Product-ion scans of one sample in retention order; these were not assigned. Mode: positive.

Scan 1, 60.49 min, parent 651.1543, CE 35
618.256 100
271.105 33
519.179 20
619.347 15
526.288 6
606.358 5
494.227 4
632.227 4
600.427 3
452.298 2

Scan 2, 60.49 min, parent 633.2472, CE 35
589.301 100
615.282 46
590.313 31
616.265 15
301.133 4

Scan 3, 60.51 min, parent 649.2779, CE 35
617.356 100
616.463 19
525.288 7
493.169 5
605.358 4
631.327 3
599.296 3
451.378 3

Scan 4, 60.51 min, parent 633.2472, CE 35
589.314 100
615.296 48
588.524 22
614.268 6
301.109 5
435.320 2
289.127 2

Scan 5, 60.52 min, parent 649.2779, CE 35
617.300 100
618.247 28
525.262 8
493.255 5
605.276 3
631.247 3
599.362 3
451.178 2

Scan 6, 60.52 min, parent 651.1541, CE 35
618.352 100
271.085 56
519.238 35
617.746 19
619.391 17
526.295 8
632.263 6
606.285 6
452.280 4
600.410 3
565.121 3
433.066 3
494.399 3
493.690 3
633.244 2
475.205 2

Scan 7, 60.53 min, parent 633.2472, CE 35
589.320 100
615.302 49
590.317 34
616.311 14
301.236 4

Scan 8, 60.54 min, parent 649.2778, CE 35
617.326 100
616.499 22
525.293 9
605.418 6
493.240 5
451.227 4
599.356 3
631.376 3
495.272 2
301.275 2

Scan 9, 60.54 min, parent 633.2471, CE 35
589.402 100
615.320 45
588.479 18
614.519 9
301.159 6
435.272 2

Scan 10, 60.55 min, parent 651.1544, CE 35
618.311 100
271.104 69
519.161 40
619.304 17
617.666 11
526.334 5
632.251 5
606.431 4
565.144 3
525.508 3
494.297 3
600.266 3
433.103 2
633.339 2
475.207 2
605.770 2

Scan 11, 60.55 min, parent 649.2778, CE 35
617.320 100
618.376 33
525.273 6
493.238 5
605.335 4
599.269 4
631.281 3
526.396 2
451.279 2
495.316 2

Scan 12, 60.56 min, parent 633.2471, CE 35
589.273 100
615.293 45
590.268 37
616.288 18
301.186 3

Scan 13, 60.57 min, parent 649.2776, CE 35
617.326 100
616.343 15
525.321 7
493.369 5
605.312 4
451.305 4
599.394 4
631.423 3
495.402 2

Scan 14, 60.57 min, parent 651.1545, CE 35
618.263 100
271.085 77
519.272 44
619.397 20
526.366 6
565.146 5
433.133 5
606.164 4
632.227 4
494.200 3
600.381 3
475.179 3
633.170 2

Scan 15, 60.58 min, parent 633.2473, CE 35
589.281 100
615.325 45
588.467 18
614.452 12
301.283 6

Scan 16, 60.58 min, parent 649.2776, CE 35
617.306 100
618.377 31
525.256 8
493.257 4
631.319 4
605.274 4
599.332 3
526.338 2
495.283 2

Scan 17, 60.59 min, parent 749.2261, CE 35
271.068 100
519.201 60
731.399 11
663.285 6
501.264 6
475.096 5
730.759 4
313.136 3
433.202 3
717.383 2

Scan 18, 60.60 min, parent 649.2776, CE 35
617.322 100
616.467 20
525.149 8
493.227 6
605.336 5
631.341 4
463.307 3
599.381 3
451.249 3
495.269 3
301.232 2

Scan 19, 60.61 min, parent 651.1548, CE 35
271.077 100
618.246 98
519.175 62
619.268 17
632.325 7
526.249 6
565.132 5
433.133 5
606.307 4
475.240 3
633.227 3
600.214 3
494.286 3
607.372 2
403.264 2

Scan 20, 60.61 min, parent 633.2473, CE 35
589.333 100
615.457 44
588.485 19
614.606 13
301.198 4

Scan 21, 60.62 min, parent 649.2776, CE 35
617.331 100
618.365 29
525.283 8
493.265 4
605.297 3
631.293 3
599.247 3
526.305 2
451.229 2
495.247 2

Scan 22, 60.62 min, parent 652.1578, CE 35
271.081 100
519.137 61
619.375 15
272.145 14
520.178 14
565.136 6
433.086 5
633.275 4
618.687 3
403.154 3
475.174 3
620.283 2
607.217 2

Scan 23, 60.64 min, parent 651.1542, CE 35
271.097 100
618.274 69
519.137 59
619.304 13
565.176 6
433.221 6
633.315 5
632.299 5
526.249 4
475.258 4
606.338 3
607.301 3
494.290 3
403.256 2

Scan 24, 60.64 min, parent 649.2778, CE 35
617.358 100
616.425 22
525.275 8
493.141 5
451.246 4
605.389 4
631.393 4
599.506 4
495.214 2
463.277 2

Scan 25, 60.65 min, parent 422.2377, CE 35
248.900 100
387.021 21
231.042 18
404.336 4
386.307 4
126.900 3
359.164 3
212.960 2
403.406 2
358.229 2

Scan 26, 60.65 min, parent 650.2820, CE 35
617.317 100
618.320 31
525.243 8
493.297 4
631.318 4
605.293 4
526.375 3
599.309 3
451.245 2

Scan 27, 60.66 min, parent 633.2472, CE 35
589.267 100
615.334 41
614.174 6
301.237 6
601.372 4
289.261 2
479.336 2

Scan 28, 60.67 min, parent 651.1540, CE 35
271.097 100
519.266 60
618.203 52
619.389 10
433.259 6
565.192 5
475.262 4
633.325 3
526.297 3
632.402 3
403.258 2
606.318 2

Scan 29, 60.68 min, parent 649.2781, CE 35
617.319 100
616.442 23
525.189 9
493.315 5
631.311 5
451.270 4
599.344 3
605.419 3

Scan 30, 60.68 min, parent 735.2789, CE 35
703.325 100
702.478 19
611.267 18
579.319 10
659.254 6
685.339 5
271.057 5
617.340 4
301.204 4
649.394 3
717.239 3
691.450 2
599.418 2
463.271 2

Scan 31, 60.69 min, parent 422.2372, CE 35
248.900 100
386.835 21
230.985 17
404.339 4
403.281 4
127.000 2
359.254 2
358.370 2

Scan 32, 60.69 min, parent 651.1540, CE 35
271.079 100
519.180 60
272.013 16
520.311 13
619.284 11
565.144 5
633.254 4
433.182 4
475.210 3
403.308 2
620.396 2
566.251 2
618.380 2

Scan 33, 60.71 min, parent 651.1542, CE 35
271.049 100
519.157 61
618.271 41
619.283 8
433.204 7
565.152 5
475.164 4
633.283 3
526.244 3
606.521 2
632.217 2

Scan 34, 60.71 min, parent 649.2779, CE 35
617.291 100
616.490 24
525.244 8
631.340 5
493.283 5
599.195 4
605.084 3
451.255 3

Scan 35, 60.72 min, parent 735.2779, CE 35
703.402 100
611.199 19
702.546 12
579.340 10
659.318 5
617.374 5
685.402 4
271.133 3
717.482 3
447.238 3
599.335 3
649.328 3

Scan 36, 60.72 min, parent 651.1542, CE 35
271.073 100
519.181 63
272.169 14
520.174 13
619.256 10
565.121 5
433.100 4
475.138 4
633.253 4
403.144 2

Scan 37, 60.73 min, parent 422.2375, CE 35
249.098 100
386.770 29
231.102 19
127.055 5
403.427 5
404.374 5
359.306 4
357.975 3
377.279 3
368.731 3

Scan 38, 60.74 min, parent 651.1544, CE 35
271.088 100
519.153 60
618.274 35
619.391 6
433.198 6
565.185 5
633.315 4
475.157 3
632.326 3

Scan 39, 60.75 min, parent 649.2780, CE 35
617.404 100
616.321 19
525.226 8
631.340 7
493.299 4
451.331 4
599.530 4
605.341 3
495.304 3
630.422 2

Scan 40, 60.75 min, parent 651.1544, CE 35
271.098 100
519.143 63
520.171 17
272.175 14
619.331 7
565.172 6
633.248 5
433.086 4
475.193 3
403.201 3
607.204 2

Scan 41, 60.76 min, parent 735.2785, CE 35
703.441 100
702.695 21
611.185 19
579.210 9
659.302 7
617.421 5
685.284 4
271.144 3
716.911 3
519.249 3
649.349 3
301.265 2
691.223 2
387.227 2

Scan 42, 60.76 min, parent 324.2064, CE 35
268.136 100
212.084 3

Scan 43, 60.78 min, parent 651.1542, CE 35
271.065 100
519.166 62
618.242 30
433.187 6
619.267 5
565.093 5
632.319 4
475.110 3
633.332 3
501.176 2

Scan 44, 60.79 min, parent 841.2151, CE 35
519.241 100
271.191 51
593.308 13
433.221 11
313.193 3
822.650 3
755.243 3
823.282 3
575.400 3

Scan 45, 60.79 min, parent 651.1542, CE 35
271.060 100
519.129 60
520.158 15
272.076 14
619.294 6
433.168 5
565.078 4
633.335 4
475.194 3

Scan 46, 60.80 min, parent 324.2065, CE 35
268.165 100
212.071 4

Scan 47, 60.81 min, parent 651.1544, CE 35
271.075 100
519.174 68
618.309 29
619.384 5
433.221 5
565.263 5
632.359 4
475.170 3
633.341 3
600.251 3
403.211 2

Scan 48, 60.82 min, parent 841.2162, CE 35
519.174 100
271.093 48
593.279 18
433.143 7
823.357 5
575.388 4
822.507 3
475.030 3
313.214 3
500.950 2

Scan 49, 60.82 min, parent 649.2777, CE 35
617.397 100
616.465 25
631.522 9
599.430 8
525.246 7
630.788 6
493.084 6
451.317 3
604.645 3
605.449 3

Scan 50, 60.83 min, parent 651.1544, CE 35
271.032 100
519.197 64
272.067 17
520.248 13
565.120 6
619.307 5
433.274 4
633.203 3
475.336 3
607.311 2

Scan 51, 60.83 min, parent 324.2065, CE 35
268.189 100
212.188 3

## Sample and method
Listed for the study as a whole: Petroselinum crispum, blank sample
Mass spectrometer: LTQ-FT (Thermo Fisher Scientific)
Sample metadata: cultivar: Paramount; tissue: shoot; treatment: cultivation shelf grown, 15N labeled
Data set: LC-MS analysis of parsley
